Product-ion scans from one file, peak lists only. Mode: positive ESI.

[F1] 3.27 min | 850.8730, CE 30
# m/e|norm. int.
850.865|9999
846.530|346
846.277|447
845.789|260
845.170|1499
844.867|1588
844.530|994
838.522|247
836.195|536
835.857|895
835.516|733
835.190|329
823.510|304
642.256|270

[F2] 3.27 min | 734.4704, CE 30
# m/e|norm. int.
734.468|9999
729.956|506
729.456|447
728.799|1014
728.464|1974
728.130|1444
727.791|372
722.456|318
719.784|383
719.453|566
719.117|710
718.788|496
387.919|365
379.244|340

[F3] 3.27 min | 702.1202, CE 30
# m/e|norm. int.
702.112|9999
697.688|942
697.436|966
697.190|492
696.775|779
696.443|2815
696.110|2851
695.776|3174
692.931|649
687.430|500
686.767|812
680.690|618
268.167|550
164.106|484

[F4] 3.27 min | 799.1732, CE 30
# m/e|norm. int.
799.169|9999
794.741|648
794.496|1257
794.249|897
794.002|865
793.496|1171
793.165|1981
792.829|1604
792.497|535
787.494|393
784.154|472
783.493|360
268.168|407
195.113|347

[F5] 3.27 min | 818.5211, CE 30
# m/e|norm. int.
818.515|9999
814.257|515
814.010|419
813.505|352
812.843|1103
812.512|2104
812.178|1575
810.000|350
809.496|576
806.505|365
803.842|381
803.510|355
783.823|351
195.113|433

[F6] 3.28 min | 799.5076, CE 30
# m/e|norm. int.
799.503|9999
795.003|513
794.746|303
794.507|303
793.834|951
793.500|1528
793.165|1756
792.830|1164
787.161|366
784.485|694
784.151|463
783.823|418
401.255|302
195.113|403

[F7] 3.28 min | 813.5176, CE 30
# m/e|norm. int.
813.512|9999
809.510|639
809.007|934
808.759|1268
808.509|1695
808.263|797
807.847|808
807.509|1617
807.179|1714
806.845|1108
804.500|633
797.841|531
792.004|591
791.503|617

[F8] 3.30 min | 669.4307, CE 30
# m/e|norm. int.
669.427|9999
665.170|3152
664.918|1531
663.762|2403
663.429|2185
663.084|545
660.909|809
648.168|454
439.778|467
368.296|471
284.222|456
275.846|477
268.167|487
252.190|437

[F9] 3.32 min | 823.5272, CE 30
# m/e|norm. int.
823.519|9999
819.261|870
819.016|1816
818.759|1044
818.514|2335
817.848|818
817.521|1135
817.185|1295
816.852|704
814.510|1009
814.260|842
814.016|1338
811.756|529
797.749|580

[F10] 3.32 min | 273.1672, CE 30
# m/e|norm. int.
273.166|9999
222.939|155
221.946|181
210.781|156
184.174|135
133.169|140

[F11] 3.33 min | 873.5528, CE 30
# m/e|norm. int.
873.548|9999
869.290|341
868.804|550
868.548|375
867.880|776
867.544|1289
867.210|1800
866.874|553
865.034|590
864.532|1332
861.538|341
858.532|339
858.201|401
833.519|338

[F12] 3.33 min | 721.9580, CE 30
# m/e|norm. int.
721.954|9999
717.953|539
717.699|976
717.447|1745
717.199|2325
716.949|1454
716.120|791
710.692|572
707.118|1267
706.784|590
706.439|582
700.782|566
700.186|514
485.053|511

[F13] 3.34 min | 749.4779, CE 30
# m/e|norm. int.
749.473|9999
745.219|1321
744.967|1537
744.718|716
744.467|565
743.810|1088
743.474|1143
743.140|1660
742.808|702
737.469|330
737.134|338
734.469|773
734.131|325
715.125|409

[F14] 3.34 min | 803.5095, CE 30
# m/e|norm. int.
803.505|9999
798.999|833
798.755|727
798.504|956
797.836|953
797.503|2085
797.168|657
794.496|591
792.246|665
791.832|809
791.744|710
788.161|485
782.491|491
781.747|682

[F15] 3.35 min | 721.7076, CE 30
# m/e|norm. int.
721.707|9999
717.703|1010
717.452|2385
717.198|1719
716.948|1330
716.707|1133
715.794|994
715.460|1109
712.939|679
712.700|631
700.448|796
695.939|395
545.345|552
268.167|473

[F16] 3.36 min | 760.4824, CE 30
# m/e|norm. int.
760.476|9999
756.472|560
756.223|998
755.976|1548
755.727|1494
755.477|1126
754.807|871
754.475|1188
754.136|417
751.973|421
751.469|992
750.961|755
739.470|444
739.215|349

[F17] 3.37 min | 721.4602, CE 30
# m/e|norm. int.
721.460|9999
717.452|603
717.195|1246
716.955|1977
716.700|468
716.448|1335
715.456|1124
715.119|1034
709.452|537
706.452|366
700.441|385
489.308|431
268.167|442
261.158|398

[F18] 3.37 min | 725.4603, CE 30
# m/e|norm. int.
725.459|9999
721.206|544
720.955|615
720.706|590
719.792|1223
719.454|1706
719.119|2027
718.785|992
713.447|408
710.446|330
710.108|371
709.778|360
685.095|381
195.113|363

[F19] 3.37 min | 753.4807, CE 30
# m/e|norm. int.
753.474|9999
749.227|323
748.971|823
748.721|947
748.472|1019
747.812|787
747.477|936
747.138|374
744.972|443
744.466|869
743.962|411
741.808|322
738.466|363
710.436|329

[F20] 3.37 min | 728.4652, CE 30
# m/e|norm. int.
728.463|9999
724.207|948
723.953|1018
723.693|631
722.786|793
722.453|793
722.120|843
721.244|491
719.462|529
707.443|771
700.114|674
698.193|544
694.442|454
268.167|498

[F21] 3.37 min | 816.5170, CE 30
# m/e|norm. int.
816.510|9999
812.251|992
812.004|1505
811.759|1704
811.512|1809
810.509|396
810.164|763
807.501|1271
807.249|707
806.997|1051
805.252|632
805.000|637
798.497|488
790.246|618

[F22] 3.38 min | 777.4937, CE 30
# m/e|norm. int.
777.489|9999
773.234|594
772.985|1409
772.735|1017
772.484|1089
771.819|318
771.485|811
771.158|599
770.818|448
768.486|333
766.479|314
766.229|258
765.481|265
748.474|266

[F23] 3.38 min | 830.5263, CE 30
# m/e|norm. int.
830.515|9999
826.515|604
826.262|597
826.014|1113
825.761|989
825.519|818
824.512|1261
824.177|946
821.523|771
821.109|641
819.256|577
815.498|969
808.756|756
808.507|889

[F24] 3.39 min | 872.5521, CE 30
# m/e|norm. int.
872.544|9999
869.354|651
868.948|710
868.745|1328
868.544|1544
868.357|687
868.043|1316
867.790|1315
867.544|793
866.541|632
866.211|726
865.346|716
863.540|1250
863.039|761

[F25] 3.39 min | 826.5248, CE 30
# m/e|norm. int.
826.517|9999
822.910|1154
822.715|807
822.515|1247
822.269|995
822.019|1743
821.762|1666
821.509|1933
820.852|967
820.508|1612
820.180|795
817.509|604
817.011|1094
805.009|594

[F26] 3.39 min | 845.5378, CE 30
# m/e|norm. int.
845.525|9999
842.125|533
841.723|486
841.321|1233
841.025|495
840.771|538
840.522|485
839.860|1597
839.522|914
839.187|712
836.721|464
834.524|592
833.529|465
562.144|453

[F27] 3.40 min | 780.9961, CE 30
# m/e|norm. int.
780.992|9999
776.987|651
776.742|1121
776.488|2342
776.237|1545
775.989|798
775.492|548
775.158|1128
774.826|541
774.494|734
771.738|404
771.486|369
769.487|411
759.735|439

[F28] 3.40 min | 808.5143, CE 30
# m/e|norm. int.
808.508|9999
804.254|521
804.006|543
803.753|448
802.842|992
802.507|1155
802.173|1161
801.838|266
799.496|667
793.834|218
793.495|391
793.164|395
787.157|279
774.156|251

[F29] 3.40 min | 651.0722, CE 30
# m/e|norm. int.
651.071|9999
646.657|766
646.153|924
645.402|3144
645.069|4111
644.734|1459
644.401|1371
639.400|953
639.064|1356
628.393|1054
622.383|1522
195.113|1656
164.106|1137
138.091|1346

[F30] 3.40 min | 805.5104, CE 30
# m/e|norm. int.
805.504|9999
801.500|384
801.253|1286
801.003|837
800.752|1217
800.501|1197
799.499|734
799.161|656
796.495|404
796.246|482
795.999|404
794.249|427
793.497|390
783.742|423
